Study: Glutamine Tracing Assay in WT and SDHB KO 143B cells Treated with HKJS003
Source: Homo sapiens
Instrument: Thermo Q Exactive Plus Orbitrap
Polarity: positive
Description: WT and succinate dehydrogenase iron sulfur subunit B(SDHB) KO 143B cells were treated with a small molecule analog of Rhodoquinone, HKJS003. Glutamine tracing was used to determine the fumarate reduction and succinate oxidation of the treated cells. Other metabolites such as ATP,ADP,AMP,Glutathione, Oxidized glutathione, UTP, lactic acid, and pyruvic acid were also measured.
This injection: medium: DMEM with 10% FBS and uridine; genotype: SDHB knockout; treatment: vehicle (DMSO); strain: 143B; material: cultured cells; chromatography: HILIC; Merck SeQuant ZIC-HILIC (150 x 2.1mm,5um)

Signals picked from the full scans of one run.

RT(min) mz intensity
7.26 344.228 4.0e4
7.26 153.091 3.5e4
7.26 115.070 3.2e4
7.26 178.159 3.0e4
7.28 197.090 4.4e5
7.28 80.948 3.0e5
7.28 179.106 2.1e5
7.28 242.103 1.3e5
7.28 174.089 9.0e4
7.28 117.068 7.4e4
7.28 87.045 6.4e4
7.28 219.027 5.1e4
7.28 158.081 4.1e4
7.28 177.099 3.9e4
7.28 219.137 3.8e4
7.28 138.907 3.1e4
7.28 211.144 2.8e4
7.28 98.919 2.2e4
7.31 385.129 2.1e5
7.31 251.140 1.6e5
7.31 284.197 1.3e5
7.31 82.945 1.1e5
7.31 225.991 9.3e4
7.31 113.071 7.6e4
7.31 244.129 7.4e4
7.31 213.064 6.5e4
7.31 219.072 6.5e4
7.31 267.976 5.6e4
7.31 383.116 4.8e4
7.31 152.107 4.7e4
7.31 550.629 4.3e4
7.31 365.207 4.3e4
7.31 167.052 4.2e4
7.31 215.983 3.9e4
7.31 174.113 3.8e4
7.31 387.123 3.6e4
7.31 227.164 3.2e4
7.31 314.269 3.0e4
7.33 210.017 4.3e5
7.33 198.089 3.8e5
